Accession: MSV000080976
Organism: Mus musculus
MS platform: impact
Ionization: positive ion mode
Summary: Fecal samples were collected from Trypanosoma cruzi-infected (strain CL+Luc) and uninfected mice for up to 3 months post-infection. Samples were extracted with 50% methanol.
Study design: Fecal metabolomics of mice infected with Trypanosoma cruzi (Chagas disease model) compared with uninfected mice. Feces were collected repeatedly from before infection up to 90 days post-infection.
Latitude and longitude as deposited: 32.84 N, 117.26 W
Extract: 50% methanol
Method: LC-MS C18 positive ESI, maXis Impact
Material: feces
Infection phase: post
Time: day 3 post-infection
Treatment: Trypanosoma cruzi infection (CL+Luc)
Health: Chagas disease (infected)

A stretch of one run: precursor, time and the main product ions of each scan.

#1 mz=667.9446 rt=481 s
115.081 31
117.096 60
131.076 100
175.139 20
191.131 11
193.122 11
233.181 13
347.169 16
389.259 19
507.322 11
579.329 15
634.414 73
634.911 75
637.381 16
641.435 11
664.424 51
664.929 33
665.413 31
666.409 19

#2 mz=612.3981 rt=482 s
99.090 1
115.083 1
117.060 2
117.097 3
131.075 1
157.107 1
157.132 2
175.137 3
233.180 1
279.235 1
291.219 1
331.175 2
331.219 1
371.205 1
389.214 2
389.246 1
390.225 1
447.260 3
505.301 2
505.337 1
506.310 1
552.364 1
563.339 2
576.393 1
583.394 6
583.896 4
584.403 1
612.398 100

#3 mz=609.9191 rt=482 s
81.037 17
99.088 28
115.082 17
117.064 35
117.098 72
131.078 28
175.104 19
175.137 60
186.131 20
233.178 35
279.237 30
313.204 27
389.217 38
447.259 40
447.295 29
505.302 31
545.379 19
547.693 23
548.039 27
563.342 50
583.396 100
583.898 49
584.391 17
606.415 32
606.722 27
607.056 29
607.394 52
607.718 17

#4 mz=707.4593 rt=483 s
81.040 2
99.086 4
103.081 3
117.099 9
131.075 15
137.114 2
161.123 3
175.138 7
233.179 4
371.247 2
670.459 2
671.448 7
671.948 8
672.445 4
703.928 2
704.404 2
705.498 2
707.457 100

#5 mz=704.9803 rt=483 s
117.097 39
131.076 100
157.126 25
175.138 52
177.111 16
233.178 32
371.255 15
645.087 16
668.434 15
671.441 85
671.947 47
672.455 42
701.449 85
701.961 65
702.461 19
703.434 35

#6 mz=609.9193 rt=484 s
87.050 21
108.093 23
117.061 67
117.097 91
157.127 25
175.139 80
233.177 40
279.233 21
325.213 49
326.217 52
327.221 21
331.213 24
371.244 24
389.224 61
390.222 20
447.261 72
448.260 29
505.296 30
563.339 52
564.345 21
583.396 100
583.900 85
584.400 48
606.412 36
606.909 38
607.057 28
607.410 38
608.393 22

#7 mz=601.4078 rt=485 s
117.060 5
117.099 5
175.102 3
175.139 9
186.130 2
313.219 2
319.198 19
325.214 29
337.208 100
338.211 22
339.213 2
355.220 11
389.213 4
447.260 6
505.304 5
563.344 4
598.383 4
599.373 2
599.425 7

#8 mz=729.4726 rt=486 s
87.051 1
99.088 1
103.045 2
115.081 1
117.097 7
131.076 1
133.093 2
157.108 2
157.127 2
175.138 7
186.129 3
215.156 1
233.179 2
235.121 2
313.204 2
331.211 1
389.253 2
391.197 2
447.293 3
449.242 2
505.336 1
507.282 3
565.320 1
623.360 2
681.400 3
700.466 2
700.968 1
729.471 100

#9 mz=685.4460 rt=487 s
99.088 1
103.044 2
115.081 1
117.097 5
131.076 1
157.107 2
157.128 2
172.095 1
175.138 4
186.129 2
205.114 1
233.179 2
255.161 1
313.203 2
331.212 1
361.190 1
389.253 1
419.226 2
447.293 2
477.268 2
487.327 1
505.330 1
535.308 1
593.352 2
651.391 2
652.394 1
656.439 1
685.444 100

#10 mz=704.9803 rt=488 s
87.051 23
99.087 19
103.046 27
108.092 23
115.082 24
117.097 100
137.113 16
157.109 25
157.127 20
163.100 13
175.137 62
186.128 17
233.180 31
255.160 15
313.203 24
331.211 14
347.172 29
389.254 24
405.213 28
447.293 20
463.256 22
521.293 19
579.339 19
637.377 21
678.453 27
695.426 39
701.473 36
701.966 20

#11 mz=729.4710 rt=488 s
87.050 1
99.088 2
103.046 2
108.093 1
115.081 1
117.097 7
133.091 2
157.109 2
158.081 1
175.137 5
186.128 2
233.180 2
235.122 1
313.203 2
331.213 2
333.150 1
389.254 2
391.196 2
447.290 2
449.236 3
505.341 1
507.282 2
565.321 2
623.363 2
624.360 1
681.403 3
700.473 2
729.472 100

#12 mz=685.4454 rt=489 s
99.086 1
103.046 2
117.097 6
131.076 1
157.109 1
157.127 1
175.139 3
186.129 2
205.112 1
233.177 2
255.161 1
303.142 1
313.204 1
331.212 2
361.184 2
371.238 1
389.255 2
419.224 2
420.231 1
447.292 1
477.273 2
535.310 2
593.350 2
651.396 3
652.395 1
656.448 1
656.946 1
685.445 100

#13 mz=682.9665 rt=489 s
81.038 14
87.050 17
99.087 15
103.044 25
108.092 19
115.082 21
117.097 60
157.110 33
157.126 34
175.138 100
186.128 29
215.150 16
233.177 43
255.161 13
291.218 14
313.203 15
361.188 23
389.253 26
419.231 29
447.293 25
477.268 27
535.307 31
593.357 35
651.397 34
656.442 22
656.941 22
679.452 38
679.963 16

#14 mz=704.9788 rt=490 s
99.087 32
103.045 25
115.081 17
117.097 58
131.076 14
157.111 19
175.139 79
186.130 22
191.093 17
233.178 45
313.201 20
371.242 15
389.253 28
405.210 12
429.286 14
447.297 20
463.248 20
521.294 33
579.336 26
637.374 21
678.447 12
678.967 12
679.451 12
695.424 34
700.966 17
701.475 100
701.974 41
702.477 19

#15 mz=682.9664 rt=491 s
87.052 20
99.087 30
103.046 19
117.097 98
133.093 19
147.071 32
157.127 39
175.138 100
186.129 54
205.114 21
233.177 40
313.201 27
361.190 27
371.243 23
389.251 32
419.230 46
447.294 27
477.264 28
505.338 33
535.310 35
593.348 44
651.392 37
656.443 25
656.944 30
678.953 25
679.455 96
679.959 42
680.445 30

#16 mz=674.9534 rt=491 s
87.052 13
99.086 26
103.046 27
115.083 24
117.096 100
131.076 20
133.093 15
137.113 17
157.108 17
157.129 24
175.138 33
186.128 15
233.180 40
361.190 19
389.255 28
419.228 29
447.296 13
477.265 28
535.307 24
536.310 13
593.357 23
615.428 13
615.743 24
651.394 43
671.423 42
671.937 52
672.401 15
672.457 20

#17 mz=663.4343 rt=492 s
87.051 1
99.086 1
103.046 3
115.082 1
117.098 5
157.113 1
161.086 1
175.138 2
186.129 1
233.176 2
255.160 1
313.199 2
317.162 1
331.217 1
375.203 2
389.254 2
433.242 2
447.294 1
448.299 1
491.287 1
505.335 1
549.321 2
550.326 1
607.363 2
608.374 1
634.428 2
661.444 1
663.432 100

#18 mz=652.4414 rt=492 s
87.052 20
99.084 23
103.045 59
117.097 87
121.055 18
131.077 34
161.090 25
175.140 62
233.180 36
375.198 51
389.247 20
433.245 61
491.283 38
549.329 45
596.057 28
596.380 21
607.367 43
608.371 27
612.893 18
613.401 28
619.419 24
648.913 54
649.345 19
649.421 100
649.923 44
650.065 28
650.425 44
650.764 18

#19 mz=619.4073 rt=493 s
117.098 16
131.076 6
133.091 3
157.130 3
175.138 6
189.118 3
233.179 3
331.216 3
389.258 5
403.239 6
447.296 6
461.278 3
483.367 3
505.333 3
577.363 3
583.396 34
583.896 32
584.391 9
584.905 4
596.720 3
597.051 3
616.470 4
616.731 3
617.459 3
619.406 100

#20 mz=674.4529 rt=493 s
103.044 33
108.092 14
115.079 15
117.097 100
131.076 14
133.092 20
157.127 15
175.139 42
195.131 15
233.178 39
291.219 16
361.184 15
419.228 19
447.293 14
477.271 24
521.330 17
535.309 15
593.356 22
615.397 13
634.910 17
635.410 19
641.423 36
651.390 20
652.403 14
670.922 70
671.425 87
671.930 42
672.426 23

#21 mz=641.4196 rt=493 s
81.039 1
99.089 3
115.083 1
117.061 2
117.097 5
131.076 1
157.109 2
175.138 4
186.129 2
255.154 1
291.220 1
331.176 1
331.211 1
389.219 2
389.254 3
447.264 2
447.292 2
505.306 2
563.337 1
581.392 3
581.717 2
603.403 1
605.905 1
612.418 5
612.921 3
613.417 1
621.392 2
641.419 100

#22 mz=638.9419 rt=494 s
108.094 39
117.061 21
117.096 51
137.111 26
157.115 26
175.104 21
175.138 90
233.180 63
255.160 22
313.198 29
331.177 22
389.219 33
389.253 34
447.258 27
447.291 32
505.308 33
563.343 56
581.247 23
581.392 22
581.721 22
612.413 100
612.916 58
613.416 29
621.382 26
635.407 42
635.933 20
636.411 24
637.393 22

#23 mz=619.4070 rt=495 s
59.057 4
87.052 10
108.092 8
117.098 12
131.074 5
135.122 4
157.107 4
157.130 6
175.137 10
389.251 7
403.234 5
563.381 5
583.395 34
583.899 28
584.390 13
616.384 5
617.408 5
617.465 5
619.407 100

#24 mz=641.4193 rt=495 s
81.039 1
87.050 1
115.083 1
117.060 1
117.097 3
157.110 1
175.099 1
175.138 4
233.178 1
255.165 1
291.227 1
313.203 1
331.175 1
331.214 1
371.242 1
389.220 2
389.252 2
429.285 1
447.259 2
505.308 2
563.336 1
581.386 1
581.722 1
612.416 4
612.917 3
613.423 1
621.378 2
641.418 100

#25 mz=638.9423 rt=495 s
99.086 20
117.062 29
117.097 100
131.078 16
157.106 16
157.125 17
175.102 21
175.138 51
186.129 20
233.178 30
313.199 17
331.177 29
389.213 31
389.254 21
429.278 18
447.257 38
505.309 33
563.343 30
581.383 17
603.401 17
612.415 78
612.915 45
613.413 18
621.382 32
635.401 38
635.741 34
635.935 17
636.063 20

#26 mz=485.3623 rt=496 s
483.385 13
485.362 100

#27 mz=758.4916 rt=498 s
87.052 1
99.087 2
103.045 2
115.081 1
117.097 6
131.076 1
157.109 2
157.127 2
158.078 1
175.137 5
186.129 3
215.150 2
233.180 1
291.223 1
313.204 1
333.156 1
389.255 3
391.196 2
447.291 2
449.237 1
505.336 2
507.280 2
565.320 2
623.362 2
681.408 2
729.489 2
739.448 3
758.491 100

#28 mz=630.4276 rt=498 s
99.087 33
108.092 29
115.082 33
117.097 100
133.089 26
157.110 35
157.130 48
175.139 79
186.128 25
233.178 50
255.162 36
313.204 26
331.181 25
331.207 25
389.214 74
389.261 29
447.261 62
448.255 28
505.306 73
563.354 55
607.403 25
621.375 34
626.898 49
627.401 50
627.457 91
627.908 37
628.397 50
628.474 47

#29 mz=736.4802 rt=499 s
87.051 1
99.088 1
103.046 2
108.093 1
115.082 1
117.098 6
157.109 2
157.127 2
165.087 1
175.137 4
186.130 2
215.152 2
233.179 2
313.200 2
347.169 2
389.255 3
405.217 2
429.290 1
447.296 2
463.256 2
505.335 2
521.295 2
563.379 1
579.326 1
637.376 3
695.421 2
696.420 1
736.479 100

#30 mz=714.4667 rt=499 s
87.052 1
99.086 1
103.045 2
115.082 1
117.097 5
147.070 1
157.110 2
157.128 2
175.139 4
186.130 2
215.152 1
233.179 2
255.157 1
313.202 2
361.189 1
371.241 1
389.254 2
419.225 2
447.297 2
477.268 2
505.339 1
535.306 2
593.353 2
651.385 2
685.468 1
685.967 1
709.438 2
714.466 100

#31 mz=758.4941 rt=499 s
87.052 2
99.087 2
103.047 3
115.081 2
117.098 8
131.076 2
133.093 1
157.111 3
158.081 2
175.138 6
186.130 3
233.182 2
313.200 2
331.212 2
333.153 1
371.243 1
389.251 3
391.197 3
447.294 3
449.239 2
505.337 2
507.279 1
565.318 2
623.362 3
681.404 3
739.446 3
740.455 1
758.492 100

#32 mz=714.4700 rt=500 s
81.039 1
87.052 2
99.087 2
103.046 2
115.082 1
117.097 6
147.072 1
157.109 2
157.126 1
175.139 5
186.130 2
233.180 2
313.204 1
331.213 1
361.190 2
389.254 2
419.229 2
447.297 1
477.270 2
505.335 1
535.310 1
593.354 2
651.393 2
685.465 1
685.962 1
709.439 2
710.434 1
714.468 100

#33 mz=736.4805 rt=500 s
99.087 1
103.047 2
117.098 5
131.076 1
157.110 3
157.128 2
163.101 1
175.139 4
186.130 3
233.178 3
291.221 1
313.200 2
331.210 2
347.168 2
371.248 1
389.255 3
405.209 2
447.299 3
463.257 2
505.334 2
521.296 2
563.379 1
579.339 2
580.344 1
637.379 3
695.423 3
696.426 2
736.481 100

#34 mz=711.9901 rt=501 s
87.052 27
99.087 38
103.047 37
115.081 26
117.097 100
147.072 31
157.110 33
157.129 42
175.138 62
176.145 17
186.128 36
205.114 17
233.178 61
361.185 26
371.244 21
389.254 52
419.229 37
447.296 41
477.270 36
535.306 45
593.353 38
651.396 39
685.465 19
685.972 18
708.470 55
708.975 21
709.438 31
710.435 21

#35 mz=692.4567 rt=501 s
81.038 1
87.051 1
99.090 1
103.047 2
108.092 1
115.082 1
117.097 5
157.108 1
157.127 1
175.138 4
186.129 1
233.180 2
313.202 1
317.162 1
331.211 1
375.201 2
389.252 2
433.246 3
447.296 2
491.282 3
549.330 2
607.368 3
608.372 1
663.451 2
663.954 1
665.409 3
689.445 1
692.454 100

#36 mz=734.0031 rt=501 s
99.087 24
103.046 18
115.081 24
117.097 73
133.092 13
157.111 17
157.128 19
175.138 56
186.130 22
233.178 32
313.203 13
347.170 15
371.243 12
389.253 30
405.214 23
447.297 23
463.259 14
505.337 13
521.293 15
563.378 16
579.341 19
637.388 13
695.424 22
696.416 12
729.990 17
730.492 100
730.998 47
731.496 16

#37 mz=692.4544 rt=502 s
87.051 1
99.087 1
103.046 2
115.080 1
117.097 4
157.109 2
157.128 2
161.087 1
175.139 4
186.128 1
233.179 2
313.201 1
331.212 1
375.199 2
389.254 3
433.242 2
447.296 2
491.286 2
505.334 1
549.328 3
607.370 3
608.370 1
621.423 1
663.450 1
663.954 1
665.407 2
689.449 1
692.453 100

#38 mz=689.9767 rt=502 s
87.051 19
99.088 27
103.046 61
108.092 21
115.080 34
117.097 100
157.128 26
161.087 26
175.138 90
186.130 33
233.178 51
313.199 23
331.214 25
371.245 27
375.205 37
389.253 29
433.241 43
447.297 28
491.288 28
505.341 22
549.326 36
550.340 19
607.367 32
630.084 21
663.454 22
663.955 25
665.410 31
686.454 19

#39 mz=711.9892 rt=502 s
87.051 29
99.087 33
103.045 49
117.097 81
147.070 37
157.110 23
157.127 30
175.138 95
186.128 26
233.179 55
331.213 24
361.186 28
389.256 48
419.228 26
447.294 41
477.270 48
505.329 28
535.310 43
593.351 28
651.396 48
685.461 25
708.482 100
708.791 80
708.983 48
709.129 67
709.459 86
709.792 32
710.440 36

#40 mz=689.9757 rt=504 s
87.050 21
99.088 20
103.046 36
108.093 25
115.082 24
117.097 100
157.109 25
157.127 31
175.138 86
186.131 35
233.178 28
313.204 26
317.162 18
375.201 32
389.254 32
433.245 53
447.293 29
487.328 18
491.287 30
505.335 26
549.324 29
563.383 23
607.371 34
630.083 28
663.460 34
665.412 48
686.465 37
686.962 25

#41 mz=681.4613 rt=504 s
99.087 21
103.045 46
115.081 19
117.097 56
131.075 15
157.108 16
157.128 37
161.086 18
175.139 43
177.119 17
233.182 38
371.238 15
375.202 22
433.250 31
473.268 15
491.282 32
549.323 20
563.379 16
607.371 38
620.409 15
620.757 17
665.410 18
677.930 25
678.449 68
678.941 27
679.450 100
679.777 60
679.959 19

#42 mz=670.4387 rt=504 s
87.053 1
89.067 1
99.088 1
101.103 1
115.082 2
116.084 1
117.060 1
117.098 7
157.128 3
175.139 6
233.180 2
255.162 1
313.201 2
331.212 2
389.215 2
389.251 2
429.288 1
447.254 3
447.297 2
505.308 3
563.337 2
593.398 2
616.087 1
621.390 1
641.439 3
641.934 3
667.472 1
670.440 100

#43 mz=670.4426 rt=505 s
87.053 1
115.082 1
117.060 3
117.098 6
131.080 1
133.092 1
157.111 1
157.130 2
175.102 1
175.140 3
177.115 1
186.129 2
233.182 2
313.204 1
331.180 1
331.213 2
389.216 2
389.254 3
447.261 4
477.312 1
505.303 2
563.345 2
621.390 2
622.390 1
641.443 3
641.940 2
642.445 1
670.441 100

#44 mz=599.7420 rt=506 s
115.084 36
117.097 85
133.092 48
157.124 46
175.137 96
177.117 51
233.181 58
255.166 27
313.209 25
331.212 71
368.214 31
368.716 32
371.247 36
389.255 100
445.282 25
447.294 97
448.296 27
481.264 28
505.336 58
513.320 36
539.304 48
542.699 23
563.378 42
597.351 74

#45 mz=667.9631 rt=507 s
87.051 16
99.087 20
108.093 17
117.060 22
117.097 71
157.128 24
175.103 18
175.139 59
233.178 31
313.202 18
331.176 18
331.214 17
371.238 15
389.219 40
389.252 27
447.262 26
505.306 35
563.344 28
621.387 35
641.441 60
641.936 51
642.448 20
664.453 17
664.766 93
664.942 14
665.101 100
665.436 95
665.766 44

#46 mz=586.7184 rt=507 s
87.051 3
117.096 12
133.093 4
144.083 3
175.139 10
177.119 4
233.179 4
313.200 7
331.210 5
371.248 6
389.252 10
390.257 5
404.240 4
433.261 4
437.246 4
447.294 11
462.286 4
487.328 4
491.299 3
495.292 4
505.337 7
549.346 4
553.329 4
563.385 4
583.400 4
584.369 4
584.712 5
586.717 100

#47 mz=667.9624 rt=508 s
87.051 9
99.087 9
117.059 13
117.097 44
157.124 12
175.138 30
186.128 11
233.178 16
291.221 9
313.203 10
389.216 21
389.254 25
447.259 25
447.293 14
505.299 18
505.330 17
506.303 11
563.348 15
621.382 17
641.438 38
641.941 24
642.448 10
664.452 31
664.763 75
664.948 17
665.103 100
665.436 63
665.767 31

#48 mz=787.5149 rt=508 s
87.050 2
99.087 2
103.045 2
115.082 1
117.096 6
133.091 1
157.111 3
157.125 2
158.081 2
175.138 5
186.128 4
233.180 3
313.203 2
331.212 2
389.254 3
391.195 2
447.295 4
449.237 2
505.338 3
507.278 2
563.377 2
565.321 2
623.364 3
681.403 2
682.409 1
739.445 3
740.445 2
787.514 100

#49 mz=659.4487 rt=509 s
99.086 26
108.091 21
115.083 37
117.060 37
117.097 100
133.091 37
157.126 28
175.103 17
175.138 66
291.221 23
313.205 32
329.203 17
331.175 17
371.202 17
377.206 17
387.235 20
389.227 21
389.255 28
447.260 51
505.305 61
563.343 34
607.411 18
621.382 55
622.385 21
655.922 17
656.086 26
656.423 40
656.946 25

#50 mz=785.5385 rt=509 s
87.049 17
99.087 20
103.045 18
108.093 17
115.082 25
117.097 100
157.109 18
157.126 26
175.138 75
186.131 25
233.181 39
291.222 13
313.203 17
331.215 23
389.253 40
391.197 21
447.296 22
449.238 16
505.333 16
507.281 19
563.381 17
565.325 12
623.364 23
681.403 31
682.406 13
739.453 28
781.522 14
782.030 23

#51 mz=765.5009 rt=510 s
81.038 1
99.088 2
103.045 3
115.082 1
117.097 8
157.110 3
157.127 3
175.137 5
186.129 3
233.181 3
255.162 1
313.205 2
331.212 1
347.171 1
371.247 1
389.255 4
405.213 3
447.296 3
463.254 2
505.338 2
521.296 2
563.375 2
579.333 2
637.375 2
695.423 2
696.427 1
753.466 3
765.502 100
